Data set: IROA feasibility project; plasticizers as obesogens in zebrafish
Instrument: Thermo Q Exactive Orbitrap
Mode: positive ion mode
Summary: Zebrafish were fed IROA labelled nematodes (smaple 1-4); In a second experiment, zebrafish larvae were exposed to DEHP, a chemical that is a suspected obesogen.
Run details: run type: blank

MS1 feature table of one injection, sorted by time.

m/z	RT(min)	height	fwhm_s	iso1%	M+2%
91.504	9.87	2.7e4	3	-	-
216.195	9.87	2.0e4	2	-	-
83.517	9.88	9.1e4	4	-	-
101.509	9.88	2.0e4	3	-	-
111.537	9.89	1.1e5	206	-	-
157.045	9.89	2.3e4	16	-	-
126.005	9.89	1.8e4	12	-	-
171.138	9.89	8.4e4	2	7	-
153.127	9.89	7.1e4	2	-	-
155.078	9.89	2.5e4	2	-	-
230.140	9.89	2.1e4	21	-	-
169.086	9.89	1.8e4	4	-	-
115.075	9.90	1.9e4	5	-	-
102.006	9.90	1.0e5	6	-	-
83.037	9.90	5.8e4	3	-	-
83.517	9.91	9.2e4	2	-	-
99.014	9.91	7.2e4	17	-	-
82.019	9.91	4.7e4	3	-	-
447.293	9.92	5.1e4	5	23	-
425.311	9.92	4.3e4	5	26	-
251.162	9.92	3.9e4	3	13	-
211.169	9.93	1.8e4	3	-	-
73.532	9.93	8.3e4	4	-	-
208.039	9.93	8.1e4	281	-	-
82.519	9.93	2.5e4	1	-	-
153.054	9.93	2.2e4	4	-	-
128.107	9.93	2.1e4	61	-	-
139.075	9.93	2.1e4	5	-	-
74.531	9.93	2.1e4	3	-	-
132.531	9.93	1.7e4	2	-	-
90.550	9.93	4.7e4	1	-	-
141.127	9.93	4.4e4	7	-	-
100.533	9.93	1.9e4	3	-	-
442.336	9.94	9.2e4	5	32	-
255.121	9.94	3.7e4	3	-	-
82.519	9.94	2.9e4	8	-	-
237.109	9.94	1.9e4	2	-	-
81.014	9.94	3.0e4	2	-	-
192.090	9.94	1.8e4	2	-	-
108.536	9.95	5.7e4	1	-	-
99.504	9.95	3.4e4	6	-	-
108.518	9.95	3.2e4	2	-	-
91.542	9.95	2.9e4	11	-	-
98.008	9.95	1.9e4	2	-	-
327.217	9.95	7.1e4	3	18	-
186.149	9.95	4.1e4	21	-	-
83.517	9.96	8.3e4	7	-	-
187.147	9.96	2.7e4	3	-	-
99.080	9.96	1.6e4	5	-	-
153.091	9.96	2.1e4	8	-	-
205.158	9.96	8.8e4	4	14	-
91.528	9.96	3.3e4	51	-	-
181.093	9.96	2.9e4	4	-	-
169.045	9.96	1.7e4	3	-	-
192.107	9.97	3.2e4	18	-	-
73.532	9.97	7.9e4	3	-	-
152.016	9.98	8.0e4	6	-	-
103.532	9.98	3.6e4	6	-	-
90.548	9.98	9.3e4	11	-	-
225.111	9.98	1.9e4	3	-	-
90.507	9.99	6.7e4	3	-	-
167.070	9.99	2.3e4	3	-	-
157.084	9.99	1.7e4	11	-	-
91.505	9.99	3.5e4	16	-	-
118.047	9.99	1.7e4	3	-	-
83.536	9.99	8.1e4	3	-	-
88.525	9.99	1.7e4	2	-	-
106.029	10.00	5.9e4	163	-	-
200.164	10.00	3.5e4	13	-	-
239.162	10.00	2.2e4	3	-	-
81.501	10.01	2.3e4	9	-	-
222.147	10.02	4.6e4	12	-	-
90.008	10.02	1.8e4	2	-	-
139.497	10.02	2.6e4	16	-	-
102.061	10.03	1.1e5	27	-	-
77.998	10.03	5.3e4	7	-	-
145.065	10.03	2.8e4	8	-	-
109.042	10.03	7.0e4	147	-	-
170.126	10.03	2.0e4	14	-	-
107.085	10.03	1.6e4	11	-	-
132.475	10.03	2.2e4	7	-	-
197.153	10.03	1.9e4	4	-	-
102.006	10.04	1.0e5	3	-	-
133.556	10.04	2.8e4	14	-	-
123.116	10.04	2.6e4	6	-	-
173.117	10.04	1.7e4	3	-	-
119.086	10.04	6.1e4	8	-	-
209.115	10.04	5.9e4	18	-	-
230.174	10.04	4.9e4	2	-	-
157.122	10.04	3.7e4	5	-	-
187.133	10.05	4.9e4	2	-	-
212.164	10.05	3.1e4	2	-	-
195.101	10.05	2.2e4	3	-	-
154.070	10.05	2.1e4	2	-	-
137.096	10.05	2.0e4	3	-	-
99.506	10.05	1.7e4	2	-	-
83.037	10.05	6.2e4	9	-	-
100.529	10.05	3.5e4	3	-	-
112.038	10.06	1.6e4	2	-	-
70.514	10.06	5.2e4	17	-	-
191.164	10.06	2.2e4	3	-	-
90.507	10.06	6.5e4	2	-	-
213.146	10.06	3.2e4	3	-	-
82.519	10.06	2.7e4	3	-	-
331.248	10.06	2.4e4	2	-	-
349.257	10.07	4.4e4	2	14	-
313.236	10.07	2.9e4	2	-	-
83.517	10.07	8.9e4	3	-	-
216.195	10.07	4.5e4	2	-	-
195.160	10.07	4.1e4	3	-	-
214.619	10.07	2.4e4	2	-	-
342.263	10.07	2.0e4	2	-	-
295.227	10.07	1.9e4	2	-	-
133.101	10.08	5.6e4	21	-	-
217.142	10.08	1.8e4	2	-	-
158.190	10.08	5.3e4	3	-	-
238.178	10.08	3.8e4	2	-	-
90.507	10.09	6.7e4	4	-	-
237.109	10.09	4.5e4	3	-	-
90.503	10.10	8.8e4	9	-	-
73.532	10.10	8.1e4	6	-	-
99.014	10.10	7.1e4	10	-	-
115.016	10.10	2.3e4	5	-	-
147.062	10.10	1.6e4	1	-	-
90.549	10.11	8.5e4	3	-	-
90.436	10.12	1.6e4	3	-	-
73.532	10.12	7.9e4	2	-	-
103.507	10.12	2.2e4	4	-	-
225.111	10.13	6.2e4	2	16	-
183.101	10.13	2.5e4	9	-	-
89.008	10.13	2.0e4	4	-	-
77.999	10.14	4.4e4	10	-	-
81.014	10.14	2.5e4	12	-	-
183.137	10.15	1.9e4	8	-	-
73.532	10.16	8.0e4	3	-	-
181.086	10.16	2.6e4	3	-	-
132.475	10.16	1.8e4	5	-	-
193.120	10.16	2.3e4	3	-	-
105.033	10.16	2.1e4	3	-	-
113.518	10.16	1.8e4	1	-	-
153.127	10.17	2.3e4	5	-	-
124.544	10.17	2.9e4	26	-	-
83.517	10.17	9.1e4	4	-	-
82.519	10.17	2.9e4	9	-	-
81.501	10.17	2.5e4	7	-	-
311.146	10.18	2.2e4	2	-	-
173.154	10.18	2.1e4	2	-	-
208.190	10.19	1.6e4	2	-	-
115.111	10.19	2.8e4	3	-	-
81.014	10.19	2.1e4	2	-	-
112.520	10.20	3.1e4	26	-	-
186.128	10.20	1.9e4	4	-	-
83.517	10.21	8.1e4	3	-	-
90.507	10.21	6.7e4	3	-	-
141.127	10.21	3.7e4	5	-	-
361.190	10.21	3.6e4	2	23	-
73.532	10.21	7.2e4	3	-	-
75.063	10.21	2.4e4	9	-	-
130.522	10.23	6.6e4	161	-	-
102.509	10.23	4.0e4	15	-	-
126.005	10.23	2.7e4	40	-	-
83.037	10.24	5.6e4	9	-	-
147.062	10.24	2.5e4	4	-	-
229.050	10.24	2.2e4	9	-	-
81.541	10.24	1.9e4	7	-	-
155.106	10.24	8.0e4	5	13	-
167.575	10.24	1.7e4	2	-	-
349.257	10.25	5.2e4	2	17	-
214.619	10.25	2.9e4	2	-	-
73.532	10.25	8.2e4	3	-	-
99.014	10.25	6.4e4	33	-	-
173.117	10.25	4.2e4	4	-	-
129.091	10.25	2.1e4	7	-	-
137.096	10.25	2.1e4	4	-	-
99.558	10.25	2.0e4	6	-	-
99.044	10.25	1.7e4	4	-	-
313.236	10.26	1.7e4	2	-	-
82.019	10.26	3.0e4	2	-	-
99.505	10.27	2.2e4	20	-	-
140.010	10.28	2.7e4	105	-	-
102.063	10.28	5.8e4	1	-	-
178.614	10.28	1.9e4	3	-	-
91.504	10.29	3.7e4	12	-	-
181.086	10.29	3.0e4	3	-	-
156.984	10.29	2.9e4	155	-	-
183.101	10.29	2.2e4	3	-	-
123.044	10.29	2.2e4	4	-	-
167.107	10.29	2.0e4	7	-	-
83.517	10.30	9.0e4	4	-	-
413.264	10.30	2.2e4	25	-	-
73.532	10.32	7.6e4	2	-	-
77.999	10.32	4.1e4	11	-	-
163.562	10.32	2.1e4	3	-	-
116.015	10.32	1.7e4	1	-	-
70.514	10.33	5.0e4	20	-	-
134.071	10.33	1.7e4	3	-	-
119.086	10.33	8.6e4	6	12	-
147.080	10.33	4.5e4	4	-	-
165.091	10.34	4.8e4	6	-	-
83.037	10.34	6.4e4	5	-	-
171.116	10.34	2.6e4	2	-	-
143.049	10.34	1.9e4	3	-	-
500.379	10.35	9.0e4	5	36	-
505.336	10.35	3.1e4	5	33	-
89.008	10.35	1.9e4	7	-	-
73.532	10.35	7.2e4	2	-	-
90.550	10.35	7.2e4	3	-	-
227.128	10.35	4.7e4	3	-	-
237.147	10.35	3.6e4	3	-	-
81.014	10.35	2.8e4	2	-	-
153.127	10.35	2.2e4	4	-	-
193.120	10.35	1.8e4	3	-	-
483.352	10.36	4.0e4	5	38	-
83.517	10.36	1.0e5	1	-	-
311.146	10.36	3.4e4	3	-	-
171.138	10.36	3.4e4	6	-	-
249.109	10.36	2.0e4	2	-	-
102.007	10.37	1.1e5	6	-	-
211.132	10.37	2.6e4	5	-	-
213.147	10.37	2.4e4	4	-	-
91.504	10.37	2.4e4	2	-	-
195.083	10.37	2.1e4	2	-	-
204.102	10.38	2.1e4	3	-	-
251.162	10.38	2.0e4	7	-	-
618.439	10.38	1.8e4	5	-	-
73.532	10.38	7.7e4	2	-	-
102.063	10.38	6.4e4	1	-	-
81.501	10.38	2.3e4	6	-	-
242.632	10.39	1.8e4	2	-	-
146.499	10.39	1.7e4	2	-	-
427.264	10.40	1.1e5	2	20	-
387.274	10.40	7.5e4	2	23	-
314.200	10.40	2.0e4	4	-	-
83.517	10.40	8.0e4	2	-	-
82.519	10.40	3.0e4	32	-	-
313.198	10.41	9.5e4	5	-	-
308.243	10.41	7.9e4	4	20	-
77.999	10.41	3.7e4	8	-	-
80.049	10.41	1.8e4	2	-	-
220.935	10.41	3.4e4	149	-	-
98.008	10.41	2.3e4	10	-	-
73.532	10.42	7.1e4	3	-	-
81.541	10.42	2.0e4	9	-	-
167.059	10.42	1.7e4	2	-	-
99.559	10.42	1.7e4	4	-	-
195.101	10.42	1.9e4	3	-	-
184.485	10.42	1.7e4	8	-	-
83.517	10.43	6.7e4	1	-	-
157.122	10.44	4.4e4	7	-	-
253.177	10.44	1.7e4	2	-	-
102.006	10.45	1.1e5	3	-	-
217.143	10.45	1.1e5	2	13	-
83.517	10.45	8.9e4	3	-	-
169.075	10.45	5.7e4	2	19	-
111.519	10.45	3.6e4	72	-	-
199.133	10.45	6.6e4	2	16	-
83.037	10.45	5.6e4	21	-	-
153.127	10.45	2.3e4	2	-	-
181.122	10.46	4.1e4	4	13	-
123.080	10.47	8.4e4	3	-	-
237.109	10.47	4.8e4	3	-	-
299.109	10.47	3.9e4	2	-	-
277.128	10.47	1.9e4	2	-	-
169.159	10.47	1.9e4	3	-	-
144.138	10.47	2.5e4	3	-	-
183.945	10.47	2.5e4	129	-	-
94.546	10.48	9.4e4	230	-	-
179.106	10.48	2.4e4	4	-	-
387.274	10.48	1.0e5	5	27	-
242.632	10.48	6.7e4	2	33	-
369.263	10.48	3.9e4	2	-	-
112.520	10.48	3.2e4	27	-	-
443.240	10.48	2.4e4	2	-	-
207.094	10.48	2.0e4	2	-	-
146.499	10.48	1.7e4	6	-	-
102.062	10.48	8.3e4	2	-	-
222.119	10.48	7.1e4	2	20	-
82.019	10.48	4.4e4	5	-	-
544.346	10.48	4.3e4	3	37	-
422.311	10.49	3.3e4	2	-	-
88.509	10.49	1.7e4	2	-	-
90.505	10.49	7.8e4	13	-	-
83.517	10.49	7.3e4	2	-	-
178.614	10.49	2.8e4	4	-	-
229.143	10.49	2.3e4	3	-	-
99.505	10.49	1.8e4	10	-	-
147.062	10.50	5.1e4	3	-	-
102.007	10.50	9.5e4	4	-	-
156.067	10.51	1.9e4	3	-	-
173.117	10.52	5.0e4	3	-	-
229.082	10.52	2.4e4	2	-	-
137.096	10.52	2.1e4	4	-	-
167.575	10.52	2.8e4	3	-	-
185.153	10.52	2.5e4	3	-	-
99.557	10.52	2.1e4	13	-	-
90.550	10.53	6.7e4	5	-	-
251.064	10.53	2.7e4	3	-	-
83.517	10.53	7.7e4	2	-	-
73.532	10.53	7.0e4	2	-	-
139.075	10.53	2.0e4	5	-	-
90.548	10.53	8.4e4	12	-	-
183.101	10.53	2.5e4	3	-	-
311.146	10.54	4.2e4	3	-	-
91.505	10.54	3.1e4	10	-	-
237.147	10.54	2.3e4	5	-	-
99.558	10.55	2.1e4	12	-	-
181.085	10.55	2.0e4	3	-	-
73.532	10.56	6.7e4	2	-	-
136.021	10.56	3.4e4	8	-	-
83.517	10.56	7.4e4	2	-	-
119.086	10.57	7.8e4	5	-	-
178.112	10.58	7.1e4	50	-	-
266.172	10.58	8.0e4	2	16	-
73.532	10.58	7.3e4	2	-	-
83.517	10.59	7.5e4	2	-	-
121.065	10.59	4.7e4	16	-	-
167.107	10.59	1.7e4	5	-	-
83.536	10.60	6.5e4	74	-	-
99.505	10.60	2.1e4	5	-	-
81.501	10.60	2.0e4	5	-	-
91.524	10.60	9.9e4	23	-	-
422.311	10.60	4.8e4	2	26	-
369.263	10.60	1.7e4	2	-	-
405.284	10.60	1.0e5	2	29	-
242.632	10.60	6.1e4	2	21	-
137.132	10.60	2.8e4	17	-	-
81.502	10.60	1.8e4	3	-	-
222.119	10.61	6.7e4	2	28	-
139.111	10.61	5.9e4	7	-	-
544.346	10.61	2.7e4	2	40	-
443.239	10.61	2.3e4	2	-	-
173.154	10.61	1.6e4	14	-	-
235.130	10.61	7.0e4	3	17	-
230.174	10.61	5.5e4	3	-	-
73.532	10.62	7.0e4	2	-	-
213.148	10.62	4.6e4	4	-	-
195.137	10.62	4.2e4	4	-	-
102.061	10.62	1.0e5	29	-	-
83.517	10.62	7.8e4	2	-	-
90.549	10.62	7.8e4	5	-	-
98.008	10.62	1.9e4	7	-	-
311.146	10.63	2.3e4	3	-	-
132.531	10.63	2.3e4	2	-	-
469.110	10.63	2.1e4	2	-	-
209.154	10.64	1.0e5	3	17	-
249.145	10.64	5.6e4	3	18	-
90.507	10.64	6.9e4	6	-	-
153.091	10.64	4.9e4	4	-	-
135.080	10.64	1.9e4	3	-	-
169.045	10.65	1.9e4	6	-	-
251.162	10.66	1.8e4	4	-	-
102.007	10.67	9.5e4	4	-	-
83.517	10.67	7.5e4	3	-	-
155.143	10.67	5.9e4	9	-	-
601.187	10.67	5.8e4	2	31	-
90.505	10.67	7.5e4	7	-	-
102.509	10.67	3.3e4	3	-	-
115.075	10.67	2.9e4	5	-	-
99.505	10.68	1.7e4	6	-	-
214.180	10.68	3.4e4	13	-	-
227.125	10.68	1.7e4	3	-	-
215.127	10.69	3.6e4	3	-	-
181.122	10.69	3.2e4	5	-	-
123.080	10.69	5.9e4	5	-	-
213.185	10.70	1.7e4	3	-	-
90.549	10.70	7.8e4	9	-	-
81.540	10.70	2.0e4	9	-	-
102.061	10.71	9.5e4	10	-	-
167.070	10.71	6.7e4	3	7	-
99.557	10.71	2.0e4	32	-	-
118.047	10.71	1.8e4	1	-	-
183.116	10.71	2.7e4	2	-	-
236.161	10.72	4.6e4	13	16	-
327.141	10.72	1.9e4	3	-	-
245.165	10.73	4.4e4	3	22	-
199.180	10.73	2.2e4	16	-	-
83.517	10.73	7.3e4	1	-	-
210.185	10.73	3.3e4	2	-	-
250.178	10.73	1.8e4	2	-	-
139.075	10.74	1.9e4	8	-	-
73.532	10.75	7.5e4	2	-	-
541.395	10.75	3.2e4	4	-	-
559.423	10.75	3.0e4	4	18	-
563.376	10.75	2.9e4	4	-	-
90.505	10.76	7.6e4	5	-	-
201.148	10.76	4.0e4	2	-	-
183.138	10.76	2.3e4	4	-	-
81.501	10.76	1.8e4	7	-	-
558.418	10.76	9.6e4	5	-	-
83.517	10.76	7.2e4	2	-	-
73.532	10.76	6.8e4	2	-	-
82.019	10.76	4.5e4	5	-	-
102.509	10.76	4.0e4	7	-	-
77.999	10.76	3.8e4	54	-	-
156.600	10.76	1.8e4	3	-	-
193.973	10.77	4.9e4	229	-	-
70.514	10.77	3.8e4	41	-	-
227.164	10.77	6.7e4	3	-	-
213.148	10.77	2.1e4	4	-	-
83.039	10.77	1.8e4	2	-	-
